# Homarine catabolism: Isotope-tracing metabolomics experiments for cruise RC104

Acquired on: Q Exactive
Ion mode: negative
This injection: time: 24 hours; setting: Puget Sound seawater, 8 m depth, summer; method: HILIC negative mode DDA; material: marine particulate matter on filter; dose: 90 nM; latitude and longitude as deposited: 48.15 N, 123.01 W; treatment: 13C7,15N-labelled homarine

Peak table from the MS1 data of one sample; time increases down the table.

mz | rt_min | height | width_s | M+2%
132.867 | 0.06 | 3.3e4 | 6 | -
61.016 | 0.06 | 2.1e4 | 15 | -
94.964 | 0.08 | 1.1e5 | 13 | -
167.931 | 0.08 | 9.7e4 | 23 | -
134.864 | 0.08 | 2.4e4 | 35 | -
63.991 | 0.11 | 1.6e4 | 12 | -
136.862 | 0.11 | 1.2e4 | 7 | -
143.915 | 0.13 | 3.6e4 | 28 | -
114.901 | 0.15 | 3.5e4 | 18 | -
61.115 | 0.19 | 8.5e4 | 21 | -
228.911 | 0.21 | 1.2e4 | 18 | -
61.036 | 0.30 | 2.2e4 | 78 | -
212.018 | 0.35 | 4.1e4 | 20 | -
117.091 | 0.37 | 1.5e4 | 17 | -
121.051 | 0.39 | 6.2e4 | 7 | -
76.987 | 0.39 | 3.5e4 | 9 | -
61.017 | 0.44 | 3.5e4 | 22 | -
313.909 | 0.44 | 1.5e4 | 25 | -
61.115 | 0.46 | 9.4e4 | 13 | -
292.192 | 0.46 | 2.7e4 | 98 | -
212.124 | 0.46 | 1.8e4 | 34 | -
95.984 | 0.46 | 1.7e4 | 17 | -
121.028 | 0.48 | 2.0e4 | 6 | -
377.983 | 0.48 | 1.2e4 | 9 | -
159.067 | 0.52 | 3.5e4 | 27 | -
61.998 | 0.52 | 2.5e4 | 39 | -
90.009 | 0.52 | 2.2e4 | 17 | -
133.059 | 0.52 | 1.3e4 | 9 | -
107.024 | 0.54 | 5.0e4 | 16 | -
161.046 | 0.54 | 1.8e4 | 13 | -
212.361 | 0.54 | 1.3e4 | 24 | -
127.896 | 0.54 | 1.3e4 | 29 | -
211.279 | 0.56 | 4.1e4 | 7 | -
110.043 | 0.56 | 1.6e4 | 13 | -
131.035 | 0.59 | 4.7e4 | 11 | -
212.133 | 0.59 | 3.5e4 | 29 | -
474.286 | 0.59 | 1.3e4 | 52 | -
133.051 | 0.61 | 6.7e4 | 13 | -
110.035 | 0.61 | 5.7e4 | 13 | -
118.040 | 0.61 | 4.9e4 | 14 | -
157.051 | 0.61 | 4.8e4 | 12 | -
101.980 | 0.61 | 2.7e4 | 49 | -
172.062 | 0.61 | 2.2e4 | 13 | -
187.062 | 0.61 | 2.0e4 | 10 | -
161.082 | 0.61 | 1.9e4 | 10 | -
165.077 | 0.61 | 1.7e4 | 24 | -
135.055 | 0.61 | 1.5e4 | 33 | -
173.046 | 0.61 | 1.5e4 | 19 | -
107.037 | 0.61 | 1.3e4 | 14 | -
111.055 | 0.66 | 6.9e4 | 12 | -
65.013 | 0.66 | 6.5e4 | 13 | -
68.013 | 0.66 | 5.9e4 | 5 | -
124.050 | 0.66 | 5.3e4 | 19 | -
171.067 | 0.66 | 4.7e4 | 23 | -
163.062 | 0.66 | 4.5e4 | 7 | -
146.071 | 0.66 | 2.7e4 | 13 | -
173.082 | 0.66 | 2.6e4 | 9 | -
189.077 | 0.66 | 2.5e4 | 11 | -
175.062 | 0.66 | 2.4e4 | 22 | -
127.050 | 0.66 | 2.1e4 | 19 | -
152.046 | 0.66 | 1.9e4 | 17 | -
198.078 | 0.66 | 1.8e4 | 7 | -
185.082 | 0.66 | 1.4e4 | 11 | -
145.051 | 0.68 | 9.6e4 | 7 | -
131.035 | 0.68 | 6.0e4 | 4 | -
65.997 | 0.68 | 3.4e4 | 12 | -
133.040 | 0.68 | 1.3e4 | 12 | -
212.874 | 0.70 | 4.2e4 | 12 | -
160.948 | 0.70 | 3.1e4 | 29 | -
61.026 | 0.70 | 1.8e4 | 38 | -
157.011 | 0.70 | 1.3e4 | 25 | -
138.940 | 0.72 | 2.3e4 | 36 | -
350.870 | 0.74 | 2.9e4 | 45 | -
61.010 | 0.74 | 1.3e4 | 16 | -
244.906 | 0.77 | 6.0e4 | 63 | -
268.924 | 0.77 | 1.9e4 | 25 | -
95.984 | 0.77 | 1.6e4 | 78 | -
109.076 | 0.77 | 1.4e4 | 11 | -
61.115 | 0.79 | 6.4e4 | 11 | -
94.003 | 0.79 | 1.3e4 | 15 | -
61.016 | 0.81 | 2.4e4 | 12 | -
98.035 | 0.81 | 1.4e4 | 16 | -
178.933 | 0.85 | 2.5e4 | 37 | -
297.153 | 0.85 | 1.5e4 | 21 | -
61.014 | 0.85 | 1.5e4 | 36 | -
103.998 | 0.88 | 4.8e4 | 103 | -
61.025 | 0.88 | 1.4e4 | 12 | -
212.017 | 0.90 | 4.8e4 | 27 | -
272.922 | 0.90 | 1.5e4 | 23 | -
61.001 | 0.92 | 1.1e5 | 11 | -
141.000 | 0.92 | 8.1e4 | 27 | -
334.896 | 0.92 | 5.0e4 | 72 | -
310.878 | 0.92 | 4.3e4 | 35 | -
355.187 | 0.92 | 1.2e4 | 32 | -
212.362 | 0.94 | 1.3e4 | 23 | -
212.019 | 1.03 | 3.5e4 | 10 | -
416.842 | 1.03 | 2.9e4 | 48 | -
294.903 | 1.05 | 8.2e4 | 68 | -
164.034 | 1.05 | 1.5e4 | 68 | -
61.036 | 1.08 | 3.8e4 | 26 | -
61.017 | 1.08 | 2.9e4 | 19 | -
211.786 | 1.08 | 1.3e4 | 33 | -
117.927 | 1.10 | 1.6e4 | 19 | -
506.832 | 1.10 | 1.4e4 | 14 | -
212.110 | 1.10 | 1.2e4 | 8 | -
204.913 | 1.12 | 7.3e4 | 92 | -
166.957 | 1.12 | 7.0e4 | 103 | -
400.868 | 1.12 | 3.6e4 | 49 | -
107.933 | 1.12 | 2.5e4 | 39 | -
171.102 | 1.12 | 1.2e4 | 20 | -
61.001 | 1.15 | 9.5e4 | 10 | -
61.014 | 1.15 | 1.8e4 | 97 | -
108.019 | 1.17 | 2.2e4 | 17 | -
149.060 | 1.19 | 1.2e4 | 17 | -
123.901 | 1.22 | 8.7e4 | 275 | -
76.987 | 1.22 | 2.9e4 | 12 | -
125.898 | 1.22 | 2.6e4 | 119 | -
66.008 | 1.22 | 2.5e4 | 9 | -
93.008 | 1.22 | 2.4e4 | 36 | -
222.914 | 1.22 | 1.7e4 | 20 | -
158.955 | 1.22 | 1.6e4 | 12 | -
147.019 | 1.22 | 1.4e4 | 16 | -
212.036 | 1.22 | 1.2e4 | 12 | -
125.899 | 1.24 | 4.4e4 | 62 | -
121.028 | 1.26 | 3.0e4 | 45 | -
61.115 | 1.28 | 9.5e4 | 8 | -
120.056 | 1.28 | 7.0e4 | 28 | -
130.040 | 1.28 | 4.9e4 | 16 | -
182.963 | 1.28 | 2.5e4 | 50 | -
144.056 | 1.28 | 2.0e4 | 35 | -
162.078 | 1.28 | 1.2e4 | 25 | -
211.279 | 1.30 | 5.1e4 | 9 | -
212.874 | 1.30 | 5.0e4 | 9 | -
124.000 | 1.30 | 2.1e4 | 62 | -
61.004 | 1.30 | 1.3e4 | 16 | -
141.000 | 1.32 | 9.1e4 | 16 | -
144.974 | 1.32 | 6.8e4 | 122 | -
212.018 | 1.32 | 4.7e4 | 25 | -
362.970 | 1.32 | 3.4e4 | 8 | -
415.057 | 1.32 | 2.1e4 | 18 | -
297.153 | 1.32 | 2.0e4 | 24 | -
61.025 | 1.32 | 1.9e4 | 41 | -
119.024 | 1.32 | 1.3e4 | 5 | -
216.076 | 1.32 | 1.2e4 | 19 | -
429.073 | 1.34 | 3.9e4 | 27 | -
379.076 | 1.34 | 3.8e4 | 13 | -
426.967 | 1.34 | 2.0e4 | 18 | -
146.035 | 1.34 | 1.7e4 | 16 | -
91.980 | 1.34 | 1.5e4 | 21 | -
225.089 | 1.34 | 1.4e4 | 20 | -
172.062 | 1.34 | 1.3e4 | 16 | -
116.024 | 1.34 | 1.2e4 | 24 | -
365.060 | 1.37 | 8.4e4 | 16 | -
107.043 | 1.37 | 5.5e4 | 16 | -
134.035 | 1.37 | 5.3e4 | 32 | -
136.051 | 1.37 | 4.8e4 | 31 | -
150.066 | 1.37 | 4.4e4 | 28 | -
131.035 | 1.37 | 4.3e4 | 18 | -
147.067 | 1.37 | 3.5e4 | 7 | -
107.024 | 1.37 | 3.4e4 | 16 | -
159.067 | 1.37 | 3.2e4 | 12 | -
265.148 | 1.37 | 2.5e4 | 18 | -
503.253 | 1.37 | 2.2e4 | 23 | -
212.025 | 1.37 | 1.9e4 | 51 | -
173.083 | 1.37 | 1.8e4 | 50 | -
211.067 | 1.37 | 1.6e4 | 15 | -
312.973 | 1.37 | 1.5e4 | 10 | -
110.043 | 1.37 | 1.3e4 | 40 | -
113.034 | 1.37 | 1.2e4 | 27 | -
315.064 | 1.39 | 8.2e4 | 19 | -
68.013 | 1.39 | 5.6e4 | 12 | -
65.013 | 1.39 | 5.4e4 | 11 | -
110.035 | 1.39 | 3.7e4 | 24 | -
445.211 | 1.39 | 3.3e4 | 22 | -
135.067 | 1.39 | 1.6e4 | 47 | -
318.980 | 1.39 | 1.6e4 | 18 | -
225.185 | 1.39 | 1.4e4 | 23 | -
139.974 | 1.41 | 2.5e4 | 19 | -
61.007 | 1.41 | 1.7e4 | 36 | -
287.032 | 1.44 | 6.7e4 | 9 | -
227.201 | 1.44 | 6.6e4 | 27 | -
387.169 | 1.44 | 6.5e4 | 15 | -
317.212 | 1.44 | 5.3e4 | 22 | -
385.154 | 1.44 | 1.5e4 | 7 | -
443.089 | 1.44 | 1.5e4 | 23 | -
329.079 | 1.44 | 1.5e4 | 11 | -
123.019 | 1.44 | 1.3e4 | 20 | -
207.944 | 1.44 | 1.2e4 | 13 | -
133.051 | 1.46 | 4.7e4 | 17 | -
118.040 | 1.46 | 4.2e4 | 27 | -
186.078 | 1.46 | 2.8e4 | 21 | -
251.051 | 1.46 | 2.2e4 | 26 | -
136.862 | 1.46 | 1.6e4 | 39 | -
317.176 | 1.46 | 1.4e4 | 37 | -
353.010 | 1.46 | 1.4e4 | 12 | -
315.196 | 1.46 | 1.3e4 | 26 | -
162.066 | 1.48 | 3.6e4 | 8 | -
277.144 | 1.48 | 3.3e4 | 34 | -
294.179 | 1.48 | 2.0e4 | 39 | -
189.077 | 1.48 | 1.6e4 | 27 | -
165.077 | 1.48 | 1.2e4 | 12 | -
275.202 | 1.48 | 1.2e4 | 12 | -
289.181 | 1.50 | 7.2e4 | 16 | -
291.197 | 1.50 | 6.4e4 | 16 | -
197.154 | 1.50 | 2.1e4 | 16 | -
80.010 | 1.52 | 8.5e4 | 178 | -
61.115 | 1.52 | 8.1e4 | 12 | -
61.017 | 1.52 | 4.2e4 | 12 | -
401.088 | 1.52 | 3.1e4 | 19 | -
265.181 | 1.52 | 3.1e4 | 17 | -
203.013 | 1.52 | 2.8e4 | 13 | -
185.154 | 1.52 | 2.6e4 | 26 | -
139.017 | 1.52 | 2.5e4 | 10 | -
273.186 | 1.52 | 2.3e4 | 21 | -
171.009 | 1.52 | 1.6e4 | 30 | -
239.129 | 1.52 | 1.4e4 | 11 | -
212.362 | 1.52 | 1.3e4 | 15 | -
267.197 | 1.55 | 5.0e4 | 20 | -
61.036 | 1.55 | 4.5e4 | 21 | -
207.066 | 1.55 | 2.1e4 | 22 | -
337.166 | 1.55 | 1.6e4 | 16 | -
261.150 | 1.55 | 1.5e4 | 27 | -
211.787 | 1.55 | 1.5e4 | 58 | -
359.223 | 1.55 | 1.5e4 | 15 | -
323.223 | 1.55 | 1.5e4 | 6 | -
375.217 | 1.55 | 1.4e4 | 12 | -
293.212 | 1.55 | 1.4e4 | 19 | -
317.139 | 1.55 | 1.4e4 | 25 | -
335.186 | 1.55 | 1.4e4 | 25 | -
318.215 | 1.55 | 1.3e4 | 20 | -
162.981 | 1.57 | 7.4e4 | 21 | -
263.165 | 1.57 | 6.8e4 | 13 | -
329.127 | 1.57 | 6.4e4 | 11 | -
212.131 | 1.57 | 4.7e4 | 51 | -
269.212 | 1.57 | 4.6e4 | 21 | -
331.191 | 1.57 | 4.0e4 | 26 | -
118.991 | 1.57 | 3.1e4 | 12 | -
249.186 | 1.57 | 2.7e4 | 15 | -
179.071 | 1.57 | 2.6e4 | 13 | -
248.173 | 1.57 | 2.3e4 | 17 | -
345.171 | 1.57 | 2.1e4 | 26 | -
119.010 | 1.57 | 1.9e4 | 10 | -
331.058 | 1.57 | 1.8e4 | 26 | -
359.150 | 1.57 | 1.7e4 | 41 | -
221.045 | 1.57 | 1.4e4 | 10 | -
347.150 | 1.57 | 1.3e4 | 16 | -
212.133 | 1.59 | 3.9e4 | 10 | -
307.191 | 1.59 | 3.4e4 | 23 | -
253.144 | 1.59 | 1.8e4 | 27 | -
287.129 | 1.59 | 1.7e4 | 16 | -
305.082 | 1.59 | 1.3e4 | 21 | -
349.202 | 1.62 | 5.3e4 | 25 | -
225.113 | 1.62 | 2.9e4 | 23 | -
329.176 | 1.62 | 2.2e4 | 27 | -
313.181 | 1.62 | 2.0e4 | 26 | -
317.043 | 1.62 | 2.0e4 | 11 | -
134.865 | 1.62 | 1.9e4 | 39 | -
61.115 | 1.64 | 8.5e4 | 7 | -
279.160 | 1.64 | 3.2e4 | 26 | -
347.186 | 1.64 | 2.9e4 | 30 | -
283.191 | 1.64 | 2.7e4 | 15 | -
165.040 | 1.64 | 2.3e4 | 12 | -
321.171 | 1.64 | 1.9e4 | 27 | -
449.203 | 1.64 | 1.7e4 | 16 | -
331.155 | 1.64 | 1.7e4 | 37 | -
235.134 | 1.64 | 1.7e4 | 17 | -
249.149 | 1.64 | 1.6e4 | 17 | -
94.992 | 1.64 | 1.6e4 | 15 | -
379.176 | 1.64 | 1.3e4 | 25 | -
165.091 | 1.66 | 3.3e4 | 5 | -
305.176 | 1.66 | 3.3e4 | 26 | -
365.197 | 1.66 | 2.7e4 | 33 | -
281.176 | 1.66 | 2.0e4 | 22 | -
129.015 | 1.66 | 1.8e4 | 23 | -
309.207 | 1.66 | 1.6e4 | 20 | -
505.229 | 1.66 | 1.6e4 | 15 | -
253.217 | 1.66 | 1.4e4 | 19 | -
312.011 | 1.66 | 1.3e4 | 41 | -
173.005 | 1.68 | 4.8e4 | 12 | -
288.998 | 1.68 | 2.4e4 | 12 | -
377.233 | 1.68 | 2.2e4 | 19 | -
315.160 | 1.68 | 2.0e4 | 33 | -
474.286 | 1.68 | 1.7e4 | 30 | -
241.144 | 1.68 | 1.6e4 | 30 | -
299.165 | 1.68 | 1.3e4 | 25 | -
345.134 | 1.68 | 1.2e4 | 27 | -
173.117 | 1.70 | 7.1e4 | 15 | -
199.097 | 1.70 | 4.1e4 | 24 | -
274.048 | 1.70 | 3.2e4 | 16 | -
343.155 | 1.70 | 1.5e4 | 30 | -
141.000 | 1.72 | 7.8e4 | 15 | -
333.171 | 1.72 | 1.7e4 | 35 | -
319.155 | 1.72 | 1.5e4 | 27 | -
315.124 | 1.72 | 1.3e4 | 16 | -
351.218 | 1.75 | 8.3e4 | 22 | -
271.086 | 1.75 | 4.1e4 | 13 | -
147.084 | 1.75 | 2.9e4 | 26 | -
177.091 | 1.75 | 2.3e4 | 27 | -
199.133 | 1.75 | 1.9e4 | 26 | -
248.973 | 1.75 | 1.9e4 | 69 | -
264.169 | 1.75 | 1.5e4 | 18 | -
391.213 | 1.75 | 1.5e4 | 11 | -
213.149 | 1.75 | 1.3e4 | 19 | -
173.022 | 1.77 | 4.5e4 | 15 | -
313.145 | 1.77 | 2.8e4 | 22 | -
195.102 | 1.77 | 2.4e4 | 27 | -
329.139 | 1.77 | 1.9e4 | 40 | -
221.082 | 1.77 | 1.9e4 | 38 | -
115.006 | 1.77 | 1.5e4 | 24 | -
371.135 | 1.77 | 1.3e4 | 20 | -
179.034 | 1.80 | 7.3e4 | 14 | -
141.000 | 1.80 | 6.9e4 | 10 | -
118.003 | 1.80 | 3.1e4 | 154 | -
61.002 | 1.80 | 2.5e4 | 6 | -
151.076 | 1.80 | 1.7e4 | 17 | -
265.145 | 1.80 | 1.5e4 | 10 | -
212.124 | 1.80 | 1.5e4 | 17 | -
89.042 | 1.80 | 1.5e4 | 27 | -
275.129 | 1.80 | 1.2e4 | 25 | -
185.118 | 1.82 | 2.2e4 | 38 | -
239.092 | 1.82 | 1.9e4 | 31 | -
285.207 | 1.82 | 1.3e4 | 23 | -
305.139 | 1.82 | 1.3e4 | 18 | -
505.193 | 1.82 | 1.2e4 | 14 | -
363.181 | 1.84 | 2.3e4 | 25 | -
352.221 | 1.84 | 2.0e4 | 24 | -
207.029 | 1.84 | 1.8e4 | 34 | -
339.181 | 1.84 | 1.4e4 | 11 | -
375.166 | 1.84 | 1.4e4 | 18 | -
279.124 | 1.84 | 1.3e4 | 26 | -
159.006 | 1.86 | 6.0e4 | 15 | -
197.081 | 1.86 | 4.2e4 | 38 | -
165.018 | 1.86 | 1.8e4 | 31 | -
193.050 | 1.86 | 1.7e4 | 50 | -
459.187 | 1.86 | 1.7e4 | 17 | -
156.996 | 1.86 | 1.5e4 | 31 | -
303.124 | 1.86 | 1.3e4 | 14 | -
117.928 | 1.88 | 2.7e4 | 55 | -
223.134 | 1.88 | 2.0e4 | 17 | -
159.025 | 1.88 | 2.0e4 | 16 | -
291.160 | 1.88 | 1.5e4 | 12 | -
223.097 | 1.88 | 1.4e4 | 15 | -
134.071 | 1.88 | 1.4e4 | 11 | -
153.091 | 1.91 | 3.1e4 | 24 | -
212.026 | 1.91 | 1.8e4 | 56 | -
61.115 | 1.93 | 8.5e4 | 10 | -
212.874 | 1.93 | 5.2e4 | 19 | -
211.279 | 1.93 | 4.9e4 | 26 | -
88.039 | 1.93 | 4.4e4 | 103 | -
419.207 | 1.93 | 1.9e4 | 14 | -
435.187 | 1.93 | 1.5e4 | 8 | -
134.894 | 1.93 | 1.4e4 | 13 | -
113.060 | 1.93 | 1.4e4 | 19 | -
211.067 | 1.93 | 1.3e4 | 32 | -
225.007 | 1.96 | 2.5e4 | 30 | -
61.026 | 1.96 | 1.6e4 | 37 | -
61.003 | 1.96 | 1.6e4 | 39 | -
361.117 | 1.96 | 1.5e4 | 7 | -
129.091 | 1.98 | 1.0e5 | 18 | -
99.925 | 1.98 | 2.7e4 | 35 | -
225.076 | 1.98 | 2.6e4 | 37 | -
157.010 | 1.98 | 2.4e4 | 14 | -
350.870 | 1.98 | 1.6e4 | 16 | -
141.000 | 2.00 | 7.0e4 | 9 | -
241.108 | 2.00 | 2.0e4 | 33 | -
242.176 | 2.03 | 5.7e4 | 15 | -
112.984 | 2.03 | 3.6e4 | 32 | -
145.086 | 2.03 | 2.2e4 | 22 | -
323.186 | 2.03 | 2.1e4 | 47 | -
444.147 | 2.03 | 2.0e4 | 12 | -
185.027 | 2.03 | 1.9e4 | 22 | -
193.014 | 2.03 | 1.6e4 | 34 | -
165.055 | 2.03 | 1.3e4 | 24 | -
178.933 | 2.05 | 1.3e4 | 19 | -
98.933 | 2.05 | 1.2e4 | 14 | -
159.084 | 2.06 | 2.8e4 | 27 | -
325.202 | 2.06 | 2.0e4 | 23 | -
281.139 | 2.06 | 1.6e4 | 12 | -
187.097 | 2.06 | 1.5e4 | 12 | -
209.118 | 2.06 | 1.4e4 | 18 | -
253.031 | 2.06 | 1.2e4 | 12 | -
227.092 | 2.11 | 1.0e5 | 18 | -
193.107 | 2.11 | 1.6e4 | 6 | -
115.006 | 2.11 | 1.3e4 | 9 | -
65.997 | 2.13 | 2.4e4 | 17 | -
125.035 | 2.13 | 1.8e4 | 6 | -
207.012 | 2.16 | 7.4e4 | 25 | -
145.051 | 2.16 | 4.5e4 | 9 | -
212.133 | 2.16 | 3.7e4 | 12 | -
162.066 | 2.16 | 2.4e4 | 15 | -
159.067 | 2.16 | 2.0e4 | 11 | -
134.071 | 2.16 | 1.9e4 | 6 | -
123.019 | 2.16 | 1.6e4 | 8 | -
197.030 | 2.16 | 1.5e4 | 17 | -
267.124 | 2.16 | 1.3e4 | 27 | -
121.040 | 2.16 | 1.2e4 | 8 | -
147.019 | 2.16 | 1.2e4 | 8 | -
93.008 | 2.16 | 1.2e4 | 12 | -
193.107 | 2.18 | 3.9e4 | 7 | -
255.087 | 2.18 | 3.3e4 | 17 | -
